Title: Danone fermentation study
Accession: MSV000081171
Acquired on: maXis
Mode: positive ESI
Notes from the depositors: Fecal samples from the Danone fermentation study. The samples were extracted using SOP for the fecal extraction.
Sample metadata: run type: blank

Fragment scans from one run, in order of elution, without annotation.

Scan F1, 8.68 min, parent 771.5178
strong (>30%): 226.949 771.514
medium (5-30%): 158.968 258.165 371.244 430.899 690.466 728.495 744.853 748.395 748.511 749.008 768.507 769.520

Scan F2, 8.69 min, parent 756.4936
strong (>30%): 756.496
medium (5-30%): 337.108 754.015 754.520
weak (<5%): 87.046 158.961 216.921 226.954 338.097 617.917 733.492 733.995 752.522 753.543

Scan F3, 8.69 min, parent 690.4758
strong (>30%): 690.472
medium (5-30%): 687.991
weak (<5%): 158.961 226.954 284.811 294.936 306.194 488.871 545.384 592.795 641.011 660.477 667.772 688.502

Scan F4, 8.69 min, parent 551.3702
strong (>30%): 551.372
medium (5-30%): 81.032 215.122 215.146 226.947 247.826 298.346 475.805 548.308 549.776
weak (<5%): 228.819 299.350 434.905 548.843

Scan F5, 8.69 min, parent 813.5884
strong (>30%): 226.950 813.590
medium (5-30%): 117.092 158.966 175.133 186.125 252.882 273.184 389.252 447.292 563.371 679.462 810.602 811.313

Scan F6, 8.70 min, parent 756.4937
strong (>30%): 756.495
medium (5-30%): 337.105 754.017 754.517
weak (<5%): 87.045 99.082 226.947 229.146 338.107 445.268 733.489 733.993 734.487 734.995

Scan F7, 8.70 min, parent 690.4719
strong (>30%): 690.471
medium (5-30%): 226.954
weak (<5%): 81.035 158.959 216.921 284.810 420.880 555.024 654.812 679.486 686.809 687.470 688.003 688.511

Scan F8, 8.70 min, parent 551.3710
strong (>30%): 551.372
medium (5-30%): 90.979 298.337
weak (<5%): 87.036 95.043 133.000 140.072 175.017 226.960 228.806 296.260 302.213 352.806 549.342

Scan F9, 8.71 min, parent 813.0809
strong (>30%): 226.946 244.167 813.083
medium (5-30%): 157.124 158.966 175.128 184.889 294.122 362.947 487.330 505.338 563.376 619.414 621.415

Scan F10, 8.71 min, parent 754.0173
strong (>30%): 87.043 337.105 704.963 733.489 733.989 751.536 754.021
medium (5-30%): 90.978 226.952 338.115 704.462 734.500 734.998 751.459

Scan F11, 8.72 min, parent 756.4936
strong (>30%): 756.494
medium (5-30%): 87.045 337.104 754.017 754.520
weak (<5%): 158.963 200.122 226.953 229.141 258.159 417.248 704.456 733.488 733.997

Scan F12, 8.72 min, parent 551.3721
strong (>30%): 551.372
weak (<5%): 90.976 186.120 226.953 244.160 255.182 298.342 321.209 337.103 338.105 343.217 355.177 508.953 549.478

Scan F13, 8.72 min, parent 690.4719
strong (>30%): 690.472
weak (<5%): 81.034 117.093 158.960 216.925 226.952 284.809 420.879 603.410 666.216 687.126 687.501 687.989 688.500

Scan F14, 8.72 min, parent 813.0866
strong (>30%): 117.090 813.089
medium (5-30%): 175.134 186.126 215.146 244.166 273.183 313.197 389.252 389.272 447.294 804.566 805.578 808.539

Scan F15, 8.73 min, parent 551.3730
strong (>30%): 551.374
weak (<5%): 185.120 206.141 206.198 267.176 282.204 298.351 313.202 339.103 439.790 496.339 542.713 546.496 548.380

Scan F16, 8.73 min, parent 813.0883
strong (>30%): 117.092 447.299 813.088
medium (5-30%): 197.118 215.143 226.952 233.177 331.209 371.245 389.255 505.331 545.374 621.436 737.498

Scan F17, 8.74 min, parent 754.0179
strong (>30%): 87.044 158.966 226.952 235.161 337.105 733.487 733.988 734.498
medium (5-30%): 200.952 337.054 338.114 734.305 747.497 751.007

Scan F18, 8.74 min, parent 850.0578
strong (>30%): 815.561 816.063 816.564
medium (5-30%): 226.947 252.871 320.867 808.006 814.536 815.059 817.066 817.565 846.896
weak (<5%): 456.840 816.730

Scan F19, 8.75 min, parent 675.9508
strong (>30%): 365.136 675.952
medium (5-30%): 200.950 216.918 226.948 248.165 252.881 337.098 346.783 366.145 640.409 673.415 673.464 673.957

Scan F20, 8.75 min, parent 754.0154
strong (>30%): 87.044 226.949 337.104 733.495 734.000 754.016
medium (5-30%): 81.030 117.091 216.924 229.145 422.255 749.708 750.490 751.521

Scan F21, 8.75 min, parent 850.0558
strong (>30%): 815.569 816.068 816.569
medium (5-30%): 158.964 226.950 252.876 814.548 815.056 817.070 817.564 818.080 850.062
weak (<5%): 388.848 815.710

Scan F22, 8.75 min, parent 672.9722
strong (>30%): 669.438 669.943 670.449 670.946
medium (5-30%): 117.100 226.954 235.162 336.957 338.107 652.949 668.410 669.280 669.537 672.965

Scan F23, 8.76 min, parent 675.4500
strong (>30%): 675.447
medium (5-30%): 337.102 365.137 672.973 673.469
weak (<5%): 99.083 200.951 206.143 226.951 235.162 320.864 336.927 540.809 631.397

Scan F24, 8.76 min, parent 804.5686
strong (>30%): 99.081 115.077 117.091 175.133 226.953 244.165 273.187 389.265 447.293 505.324 621.415 679.463 737.502 801.534

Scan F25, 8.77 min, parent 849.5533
strong (>30%): 815.564 816.063 816.564
medium (5-30%): 226.949 362.921 814.546 815.060 817.073 847.620
weak (<5%): 440.856 718.877 817.578

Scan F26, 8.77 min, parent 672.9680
strong (>30%): 226.950 669.439 669.931 670.431 672.968
medium (5-30%): 81.032 235.167 283.266 337.104 652.454 652.941 667.475 670.968 671.274

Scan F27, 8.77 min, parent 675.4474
strong (>30%): 675.448
medium (5-30%): 206.141 337.105 365.138 672.970 673.472
weak (<5%): 90.976 157.123 200.948 226.949 235.165 362.922 404.911 672.483

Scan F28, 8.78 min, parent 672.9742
strong (>30%): 669.435 669.934 670.956 672.971
medium (5-30%): 99.080 123.083 157.123 216.923 226.950 242.841 337.108 353.221 646.424 670.445

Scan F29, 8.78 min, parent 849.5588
strong (>30%): 815.564 816.064 816.570
medium (5-30%): 158.963 226.952 388.853 814.552 815.051 817.070 845.087 845.581 845.728 847.247 849.558

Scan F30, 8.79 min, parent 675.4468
strong (>30%): 675.450
medium (5-30%): 226.952 365.138 673.465
weak (<5%): 184.888 200.954 206.142 235.161 264.180 337.112 514.708 652.438 672.451 672.971

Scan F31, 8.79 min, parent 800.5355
strong (>30%): 800.539
medium (5-30%): 81.032 115.076 117.093 158.965 175.131 184.888 226.950 389.251 563.380 621.416 679.456 796.542 797.564

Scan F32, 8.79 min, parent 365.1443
strong (>30%): 90.977 158.966 184.891 226.952
medium (5-30%): 82.940 163.052 182.899 196.919 219.162 239.093 243.104 252.882 349.310 363.255

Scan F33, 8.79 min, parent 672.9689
strong (>30%): 226.953 669.437 669.933 670.435
medium (5-30%): 157.114 184.887 336.920 365.137 470.909 640.960 652.935 661.637 669.527 671.443

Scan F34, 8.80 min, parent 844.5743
strong (>30%): 226.951 815.560 816.059 841.231 844.581
medium (5-30%): 365.136 472.910 757.000 816.575 823.262 840.885 841.569 841.900 842.112

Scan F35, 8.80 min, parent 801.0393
strong (>30%): 226.950 799.529 801.039
medium (5-30%): 99.082 101.094 117.090 158.963 186.122 215.145 233.177 273.188 365.141 621.417 677.442

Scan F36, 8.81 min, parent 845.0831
strong (>30%): 815.555 816.053 845.084
medium (5-30%): 226.947 365.132 815.073 816.572 817.063 822.238 840.898 841.573 841.907 842.101 842.608

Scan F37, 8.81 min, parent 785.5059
strong (>30%): 785.513
medium (5-30%): 87.046 184.886 226.953 320.866 347.784 756.497 763.025 763.521 782.528 783.542 783.996
weak (<5%): 158.960 281.737

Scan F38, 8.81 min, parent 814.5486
strong (>30%): 337.102 814.552
medium (5-30%): 117.089 175.135 226.954 737.507
weak (<5%): 99.083 215.146 371.245 447.277 563.370 622.418 812.054 812.570

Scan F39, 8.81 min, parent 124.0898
strong (>30%): 124.087
weak (<5%): 83.055 122.096

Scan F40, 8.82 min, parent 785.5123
strong (>30%): 785.518
medium (5-30%): 87.043 226.952 365.133 763.845 764.194 783.037 783.532 783.588
weak (<5%): 325.196 762.518 763.020 764.522 783.481

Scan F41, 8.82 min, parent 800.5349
strong (>30%): 800.531
medium (5-30%): 115.074 184.889 200.950 216.925 226.950 244.169 252.876 291.212 365.135 430.920 777.528 798.067 798.577

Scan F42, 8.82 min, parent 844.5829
strong (>30%): 844.582
medium (5-30%): 184.889 200.958 226.943 365.134 815.552 816.061 840.895 841.571 841.897 841.964 842.108 842.611 842.642

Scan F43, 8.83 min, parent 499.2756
strong (>30%): 226.951
medium (5-30%): 90.976 147.090 158.966 184.891 294.940 362.927 366.126 386.794 388.854 493.199 496.328 496.571 499.275

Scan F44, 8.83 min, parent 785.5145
strong (>30%): 785.517
medium (5-30%): 87.043 763.016 783.038 783.540
weak (<5%): 317.214 733.495 733.985 762.514 763.512 763.873 764.525 782.868 783.603

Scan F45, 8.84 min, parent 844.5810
strong (>30%): 844.584
medium (5-30%): 841.579 842.597
weak (<5%): 117.091 158.963 184.888 200.954 226.952 365.136 815.060 815.577 840.905 841.223 842.100

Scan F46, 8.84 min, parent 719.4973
strong (>30%): 719.497
medium (5-30%): 158.966 184.881 243.941 310.833 375.451 377.240 446.882 604.159 715.818 717.278 717.461 717.517
weak (<5%): 204.143

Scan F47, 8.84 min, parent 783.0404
strong (>30%): 87.045 762.516 763.005 763.517 779.533 783.036
medium (5-30%): 88.048 145.085 603.417 739.518 764.031 779.709 780.020 780.539

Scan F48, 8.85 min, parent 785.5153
strong (>30%): 785.517
medium (5-30%): 87.045 762.512 783.041 783.545
weak (<5%): 226.952 258.163 430.920 733.487 756.993 763.018 763.519 763.839 764.519

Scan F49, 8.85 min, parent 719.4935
strong (>30%): 719.495
weak (<5%): 184.891 216.924 226.949 254.142 284.815 447.902 534.743 583.870 717.007 717.404 717.509 717.551 717.589

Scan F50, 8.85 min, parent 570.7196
strong (>30%): 570.718
medium (5-30%): 186.126 226.952 336.923
weak (<5%): 81.031 87.043 139.052 184.894 200.955 286.734 431.925 563.735 568.392 568.873

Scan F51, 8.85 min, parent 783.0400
strong (>30%): 87.044 762.502 783.038
medium (5-30%): 184.884 226.959 588.399 711.003 733.486 733.990 762.987 763.015 763.510 763.853 764.174

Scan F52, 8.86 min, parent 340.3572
strong (>30%): 340.356
medium (5-30%): 186.190 218.037 338.113
weak (<5%): 102.093 111.120 140.958 167.144 216.926 241.013 295.015 322.249 322.310 322.352

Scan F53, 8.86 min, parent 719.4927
strong (>30%): 719.493
medium (5-30%): 717.009 717.517
weak (<5%): 81.031 157.122 158.965 184.888 185.888 226.949 264.180 353.822 514.790 583.008 688.989

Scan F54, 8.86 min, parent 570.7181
strong (>30%): 570.718
weak (<5%): 117.092 184.887 185.888 203.158 226.949 265.980 335.234 337.102 445.275 556.283 567.553 567.885 568.408

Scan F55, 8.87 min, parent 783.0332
strong (>30%): 87.045 226.953 762.514 763.008 763.520 783.032
medium (5-30%): 487.325 733.474 734.995 739.521 739.997 764.020 779.524 780.495

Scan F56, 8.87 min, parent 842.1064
strong (>30%): 158.966 175.129 226.950 839.569 842.103
medium (5-30%): 176.137 184.888 192.079 302.213 365.137 430.917 680.466 834.586 838.544

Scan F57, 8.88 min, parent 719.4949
strong (>30%): 719.494
medium (5-30%): 184.893 717.520
weak (<5%): 186.910 201.906 215.173 226.960 252.870 346.761 472.726 633.429 698.458 698.829 717.009

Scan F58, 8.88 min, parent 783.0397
strong (>30%): 87.043 226.950 733.997 739.503 762.505 763.015 763.509 779.528 783.036
medium (5-30%): 81.033 252.873 733.487 768.881 780.521

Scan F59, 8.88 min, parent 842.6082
strong (>30%): 226.951 563.380 842.612
medium (5-30%): 117.091 157.117 158.964 215.152 362.923 365.131 389.247 839.599 840.890 841.036 841.094

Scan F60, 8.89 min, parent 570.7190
strong (>30%): 570.720
weak (<5%): 117.090 186.124 215.143 226.949 233.177 247.832 267.182 313.201 337.102 389.256 554.336 563.387 565.243

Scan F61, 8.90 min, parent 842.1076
strong (>30%): 226.951 447.299 563.375 842.113
medium (5-30%): 158.964 313.204 362.923 371.248 445.277 621.422 679.443 702.873 834.106 837.163

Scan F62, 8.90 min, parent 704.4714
strong (>30%): 226.953 704.472
medium (5-30%): 158.965 184.881 226.882 284.812 337.105 365.136 430.909 669.944 701.989 702.498
weak (<5%): 90.980 362.909

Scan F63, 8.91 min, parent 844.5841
strong (>30%): 844.585
weak (<5%): 117.091 447.299 563.375 679.456 719.500 795.543 840.892 841.234 841.576 841.901 842.104 842.510 842.605

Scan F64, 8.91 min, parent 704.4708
strong (>30%): 704.473
medium (5-30%): 90.978 226.953 362.928 365.138 430.913 681.476 683.469 701.975 702.487
weak (<5%): 513.018 638.256 681.970 701.479

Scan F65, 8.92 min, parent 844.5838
strong (>30%): 844.585
medium (5-30%): 842.608
weak (<5%): 117.093 175.134 226.950 273.187 389.256 505.334 834.086 841.566 842.110

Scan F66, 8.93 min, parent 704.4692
strong (>30%): 704.471
medium (5-30%): 226.953 235.159 430.914 701.993 702.508
weak (<5%): 158.962 184.887 255.059 365.137 669.426 681.467 682.481 701.519

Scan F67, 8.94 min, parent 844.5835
strong (>30%): 844.584
weak (<5%): 117.088 226.952 563.382 621.419 737.498 841.240 841.589 841.917 842.104 842.609

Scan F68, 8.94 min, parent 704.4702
strong (>30%): 704.471
medium (5-30%): 226.953 365.139 430.913 701.993 702.500
weak (<5%): 90.977 99.081 158.963 294.937 362.923 498.902 663.445 681.469

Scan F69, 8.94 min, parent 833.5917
strong (>30%): 117.090 158.965 186.122 215.146 226.951 244.168 389.260 621.422 679.454 829.553 830.062 830.557
medium (5-30%): 233.170 302.209

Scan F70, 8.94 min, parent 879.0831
strong (>30%): 844.579 845.083 845.594
medium (5-30%): 200.951 226.954 252.880 843.571 844.055 845.000 846.096
weak (<5%): 352.811 844.432 846.172 846.615

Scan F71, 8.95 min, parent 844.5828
strong (>30%): 844.583
medium (5-30%): 842.100 842.606
weak (<5%): 117.093 389.254 447.293 563.368 621.410 679.462 840.910 841.227 841.603 841.904 842.262

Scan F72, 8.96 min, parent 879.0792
strong (>30%): 844.584 845.082 845.584
medium (5-30%): 216.923 221.251 226.951 252.873 352.799 843.569 844.066 846.084 875.642
weak (<5%): 184.892 846.550

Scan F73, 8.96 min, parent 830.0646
strong (>30%): 99.083 226.953 273.188 389.251 563.375 828.549 830.055
medium (5-30%): 101.098 117.090 175.133 215.144 216.920 447.290 827.585

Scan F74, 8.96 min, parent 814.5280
strong (>30%): 814.538
medium (5-30%): 90.975 157.119 158.965 216.921 587.553 786.011 791.499 792.039 792.539 793.518 812.063 812.554
weak (<5%): 786.545

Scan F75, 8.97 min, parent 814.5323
strong (>30%): 814.537
medium (5-30%): 87.045 791.532 792.035 812.065 812.562
weak (<5%): 218.918 226.954 587.551 762.521 763.523 785.523 793.028 811.552

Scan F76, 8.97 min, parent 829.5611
strong (>30%): 216.925 226.954 273.191 389.253 505.334 829.556
medium (5-30%): 186.117 197.114 215.147 244.165 420.789 621.422 679.445 807.062

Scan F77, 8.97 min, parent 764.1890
strong (>30%): 226.951 764.185
medium (5-30%): 158.961 362.926 364.265 388.851 505.304 532.871 693.460 708.163 727.477 761.848 762.180 762.527

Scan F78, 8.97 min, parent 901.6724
strong (>30%): 226.952 587.549 588.554
medium (5-30%): 158.965 216.921 337.109 469.297 559.522 589.559 814.529 815.037 880.630 898.954 899.681

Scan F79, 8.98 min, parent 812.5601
strong (>30%): 87.045 791.530 792.026 792.540 812.560
medium (5-30%): 203.131 226.950 249.156 676.863 679.445 762.506 763.513 769.030 808.554

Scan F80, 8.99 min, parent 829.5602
strong (>30%): 829.556
medium (5-30%): 90.977 158.970 159.138 216.924 226.949 273.187 302.198 795.537 806.548 807.048 826.569 827.585 827.921

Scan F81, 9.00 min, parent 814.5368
strong (>30%): 814.538
medium (5-30%): 791.532 812.060 812.559
weak (<5%): 87.044 158.962 186.126 203.123 226.951 337.108 763.510 792.038 792.536 793.030

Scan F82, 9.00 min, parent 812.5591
strong (>30%): 87.045 791.531 792.036 792.534 812.561
medium (5-30%): 226.953 271.150 357.190 515.323 741.991 762.518 763.008 808.038 809.566

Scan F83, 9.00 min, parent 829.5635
strong (>30%): 829.556
medium (5-30%): 87.045 99.081 158.966 184.886 226.947 273.184 352.899 389.246 679.462 806.053 806.563 807.055 827.076

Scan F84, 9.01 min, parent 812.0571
strong (>30%): 226.950 791.530 792.025 812.064
medium (5-30%): 87.045 184.888 261.168 337.111 498.908 589.361 762.512 763.007 792.537 809.581

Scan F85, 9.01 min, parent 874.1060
strong (>30%): 874.109
medium (5-30%): 158.965 226.954 430.908 566.890 844.588 845.081 871.643 872.138 872.584
weak (<5%): 389.252 559.516 563.375 871.133

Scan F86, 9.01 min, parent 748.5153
strong (>30%): 748.520
medium (5-30%): 184.889 200.960 206.895 226.952 430.918 725.161 745.181 745.533 745.658 745.845 745.968 746.042 746.192

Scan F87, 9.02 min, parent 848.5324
strong (>30%): 844.584 845.087 845.586
medium (5-30%): 814.536 815.045 846.093 846.588
weak (<5%): 226.954 815.546

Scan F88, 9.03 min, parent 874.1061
strong (>30%): 874.105
medium (5-30%): 226.952 844.581 845.079 872.584
weak (<5%): 158.967 362.927 389.255 587.547 844.640 845.606 871.129 871.628 872.132

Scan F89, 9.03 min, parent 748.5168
strong (>30%): 748.515
medium (5-30%): 158.968 184.894 226.948 727.483 727.999 744.845 745.161 745.515 745.829 746.180 746.553
weak (<5%): 744.486 745.200

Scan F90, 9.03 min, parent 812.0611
strong (>30%): 87.045 791.533 792.040 792.545 812.062
medium (5-30%): 81.031 226.952 710.485 762.505 763.017 763.516 769.043 793.047 809.597

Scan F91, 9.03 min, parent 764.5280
strong (>30%): 764.526
medium (5-30%): 216.919 226.953 362.937 761.875 762.521
weak (<5%): 158.965 227.952 624.924 679.478 728.989 733.494 745.189 762.887
